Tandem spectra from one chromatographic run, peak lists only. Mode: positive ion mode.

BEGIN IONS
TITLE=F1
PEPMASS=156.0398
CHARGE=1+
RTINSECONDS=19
50.014 15
55.954 10
56.963 100
63.021 28
70.938 12
74.011 6
75.020 26
111.894 18
END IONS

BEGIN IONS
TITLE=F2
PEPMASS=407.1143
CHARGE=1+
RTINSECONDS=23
72.006 100
94.022 65
98.971 41
104.052 33
105.070 65
109.031 28
139.032 11
252.940 44
252.979 5
END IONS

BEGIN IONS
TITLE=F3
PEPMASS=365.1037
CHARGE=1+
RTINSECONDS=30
55.001 10
56.965 28
61.046 19
87.001 51
99.008 4
112.891 21
132.899 20
136.877 44
149.868 100
178.880 29
183.919 14
205.829 15
248.838 17
END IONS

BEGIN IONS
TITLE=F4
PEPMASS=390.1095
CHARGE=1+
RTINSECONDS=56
61.009 32
65.992 27
67.979 28
69.948 3
74.023 37
96.041 37
96.054 17
96.924 31
98.970 100
100.067 66
109.876 15
123.078 30
139.064 24
139.084 48
140.012 30
148.036 30
160.910 28
181.000 22
187.992 50
316.868 56
END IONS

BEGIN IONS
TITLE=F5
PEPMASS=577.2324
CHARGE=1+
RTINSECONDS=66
68.030 6
96.028 31
109.020 8
122.025 5
125.010 3
139.046 100
140.047 8
166.041 3
196.039 10
197.044 3
202.972 7
END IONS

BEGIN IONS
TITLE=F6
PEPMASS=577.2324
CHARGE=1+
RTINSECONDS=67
68.028 7
86.035 4
96.029 41
97.031 6
98.033 7
122.023 23
126.028 4
138.011 3
139.047 100
140.045 8
166.035 6
168.999 5
171.005 3
196.041 20
197.049 3
202.973 4
208.965 3
301.990 4
END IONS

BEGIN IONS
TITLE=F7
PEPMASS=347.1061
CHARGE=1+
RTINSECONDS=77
67.979 41
77.043 33
91.057 20
103.050 21
105.995 7
123.966 8
130.067 100
131.061 7
143.967 25
167.060 16
198.120 24
END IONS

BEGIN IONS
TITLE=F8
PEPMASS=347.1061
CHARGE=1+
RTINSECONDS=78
51.024 24
67.052 21
67.982 10
77.035 57
79.051 27
89.024 34
91.051 26
94.993 17
103.056 44
104.957 36
116.045 52
118.062 10
130.067 58
170.062 26
186.059 100
186.087 4
232.138 8
241.106 31
END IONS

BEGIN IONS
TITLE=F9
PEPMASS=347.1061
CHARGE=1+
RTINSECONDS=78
67.058 43
68.055 28
71.052 20
72.990 28
77.042 55
88.026 39
92.028 28
108.067 15
109.082 15
120.096 12
128.066 18
129.078 9
130.073 100
131.079 6
143.982 23
146.081 19
158.103 17
END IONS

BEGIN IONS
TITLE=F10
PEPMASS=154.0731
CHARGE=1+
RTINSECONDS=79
50.001 61
51.008 19
52.003 28
52.989 21
56.965 48
60.976 5
70.046 100
76.008 26
77.013 15
85.990 16
111.858 18
END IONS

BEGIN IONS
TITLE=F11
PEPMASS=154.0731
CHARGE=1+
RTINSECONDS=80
50.001 29
51.008 27
52.006 12
54.020 39
56.919 12
68.029 7
69.023 36
70.046 100
77.019 17
89.015 20
97.011 44
126.013 25
END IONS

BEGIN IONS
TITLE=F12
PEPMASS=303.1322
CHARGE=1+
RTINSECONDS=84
51.009 6
55.003 5
65.021 12
68.032 100
77.017 26
78.020 6
79.036 3
80.029 5
91.030 29
92.034 5
93.048 5
102.016 3
103.026 34
104.024 3
120.051 4
128.026 4
129.035 4
141.023 3
272.281 5
276.950 7
END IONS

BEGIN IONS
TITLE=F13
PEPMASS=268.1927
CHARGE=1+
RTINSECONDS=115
51.016 14
65.031 50
66.039 36
77.031 61
78.036 11
80.041 26
81.051 6
90.020 6
91.045 44
92.047 12
93.047 19
104.041 6
106.056 6
107.049 17
115.041 17
116.047 9
117.030 7
117.046 38
118.052 56
119.054 14
127.043 9
128.045 13
129.057 17
130.050 9
139.038 11
140.041 15
141.055 9
143.057 7
144.062 6
154.050 6
166.048 22
167.056 100
168.063 58
169.070 11
182.070 19
183.069 8
END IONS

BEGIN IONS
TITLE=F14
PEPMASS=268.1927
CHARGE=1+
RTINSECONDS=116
51.017 12
63.020 6
65.032 8
66.039 37
67.041 8
77.031 27
80.046 15
89.028 9
90.036 10
91.030 11
91.043 27
92.046 12
93.047 19
106.055 16
107.051 29
108.049 8
115.044 6
116.032 6
117.044 22
118.054 26
119.056 12
127.042 7
128.054 10
139.039 11
140.033 11
141.053 12
143.055 7
154.047 12
156.064 7
166.048 21
167.056 100
168.064 60
169.068 16
182.074 19
183.070 10
183.087 7
END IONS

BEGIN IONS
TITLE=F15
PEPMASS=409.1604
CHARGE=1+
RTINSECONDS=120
57.027 31
65.030 18
67.051 23
77.029 36
79.048 33
93.062 37
95.072 100
105.054 50
109.088 18
118.059 49
119.049 44
132.071 23
140.034 33
141.051 22
157.080 24
167.048 54
169.058 18
175.035 25
195.076 21
209.080 39
211.059 23
218.079 9
224.080 21
END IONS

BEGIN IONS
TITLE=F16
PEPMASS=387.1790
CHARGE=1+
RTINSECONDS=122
53.034 4
77.030 61
78.034 5
79.045 49
80.046 5
91.043 6
103.042 32
105.058 100
106.060 16
END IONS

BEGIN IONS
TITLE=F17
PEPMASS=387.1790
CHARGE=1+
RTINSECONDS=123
77.038 36
78.041 4
79.053 45
80.058 5
88.021 14
91.053 3
103.053 23
104.053 4
105.069 100
106.074 9
END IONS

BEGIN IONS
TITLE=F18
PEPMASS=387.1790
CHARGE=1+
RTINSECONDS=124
77.030 46
79.045 26
80.047 5
103.042 23
104.046 3
105.058 100
106.061 11
END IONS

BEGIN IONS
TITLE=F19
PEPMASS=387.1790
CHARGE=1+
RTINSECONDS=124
51.017 5
77.030 29
79.046 39
80.046 3
91.045 5
103.043 13
104.047 4
105.059 100
106.061 6
END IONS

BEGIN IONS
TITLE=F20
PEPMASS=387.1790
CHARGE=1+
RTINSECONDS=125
51.031 4
77.052 54
78.055 4
79.068 51
80.072 6
91.068 9
103.071 22
105.089 100
106.092 9
133.127 3
END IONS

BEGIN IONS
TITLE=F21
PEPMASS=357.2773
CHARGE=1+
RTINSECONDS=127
51.016 7
53.034 4
55.011 12
55.048 89
57.063 5
59.043 9
65.031 11
66.039 8
67.046 100
68.049 10
69.061 6
71.040 7
77.029 41
78.033 5
79.046 77
81.062 27
85.054 9
91.044 52
93.059 45
95.076 27
103.039 7
104.049 4
105.058 49
107.073 9
117.055 6
119.070 16
128.047 6
129.056 9
130.063 6
131.068 8
133.087 12
145.085 5
153.050 6
154.044 4
167.068 4
244.109 6
END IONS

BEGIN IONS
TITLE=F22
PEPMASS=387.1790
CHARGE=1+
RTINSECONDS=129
51.022 3
77.038 42
78.042 4
79.054 36
80.056 4
91.054 6
103.053 9
105.069 100
106.071 10
119.047 4
END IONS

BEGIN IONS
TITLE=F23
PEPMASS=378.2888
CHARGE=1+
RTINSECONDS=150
53.038 3
55.054 42
65.038 8
67.052 3
77.038 16
80.046 5
81.055 6
91.056 4
92.048 13
93.055 30
97.053 3
107.059 39
108.066 5
110.092 4
116.044 4
117.045 13
118.053 7
119.060 5
128.058 5
130.069 4
144.083 5
156.079 4
166.060 9
167.071 100
168.077 48
169.078 13
178.066 3
182.092 6
183.087 17
184.097 56
185.101 19
194.093 3
195.089 13
196.095 5
210.101 5
269.787 3
END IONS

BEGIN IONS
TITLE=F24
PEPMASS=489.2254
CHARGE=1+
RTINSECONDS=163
77.036 14
79.053 16
91.053 9
103.055 5
105.070 100
106.071 5
119.048 4
END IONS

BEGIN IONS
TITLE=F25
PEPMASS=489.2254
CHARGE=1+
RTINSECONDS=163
55.053 4
77.038 11
79.054 13
91.053 8
92.057 4
103.054 5
105.069 100
106.071 7
119.051 4
END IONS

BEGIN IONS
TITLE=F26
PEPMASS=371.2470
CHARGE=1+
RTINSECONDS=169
142.073 3
157.086 14
158.091 4
182.095 9
184.111 8
325.165 9
339.184 100
340.188 23
END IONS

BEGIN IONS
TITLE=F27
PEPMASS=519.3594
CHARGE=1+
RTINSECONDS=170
55.055 4
57.070 12
79.052 4
88.021 15
106.063 4
117.057 5
118.063 25
130.063 5
132.079 70
133.083 3
142.075 5
144.081 21
145.087 14
146.090 8
157.097 4
158.093 23
159.100 29
173.024 3
174.128 100
175.129 17
186.041 7
206.093 4
314.186 3
331.210 4
END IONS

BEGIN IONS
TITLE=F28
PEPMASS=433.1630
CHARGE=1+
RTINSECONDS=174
65.038 34
91.055 12
92.049 94
93.057 22
109.010 18
117.055 62
118.064 57
119.071 36
130.065 21
136.021 20
144.079 15
149.019 29
150.030 15
154.064 29
164.033 18
167.071 76
168.080 57
169.087 60
181.073 15
182.093 58
183.089 49
184.095 12
192.065 15
195.088 24
196.096 15
199.041 15
209.102 16
210.113 30
211.122 27
214.052 17
224.038 100
225.042 27
226.053 20
227.062 19
257.099 15
316.085 30
END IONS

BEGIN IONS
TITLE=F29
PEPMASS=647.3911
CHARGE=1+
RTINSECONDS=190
57.070 100
77.034 27
83.087 8
85.027 3
91.048 7
92.054 5
93.029 9
93.067 11
104.056 8
105.067 14
111.080 4
121.061 12
128.057 4
132.080 13
145.095 15
147.113 67
170.097 7
174.124 7
217.040 7
235.048 27
236.062 7
273.108 10
283.263 23
291.105 9
341.075 8
393.297 3
502.304 6
506.399 7
END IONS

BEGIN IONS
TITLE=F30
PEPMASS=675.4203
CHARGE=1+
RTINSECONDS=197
69.032 18
70.061 55
73.032 27
77.040 38
82.066 4
83.084 25
85.062 100
86.093 53
105.067 22
107.089 14
118.062 28
121.064 21
144.052 8
174.138 14
183.090 31
188.138 16
189.133 19
249.167 35
273.102 25
316.205 17
319.146 28
549.859 5
END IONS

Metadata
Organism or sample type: Antarctic bacteria
Mass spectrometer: Agilent QTOF
Study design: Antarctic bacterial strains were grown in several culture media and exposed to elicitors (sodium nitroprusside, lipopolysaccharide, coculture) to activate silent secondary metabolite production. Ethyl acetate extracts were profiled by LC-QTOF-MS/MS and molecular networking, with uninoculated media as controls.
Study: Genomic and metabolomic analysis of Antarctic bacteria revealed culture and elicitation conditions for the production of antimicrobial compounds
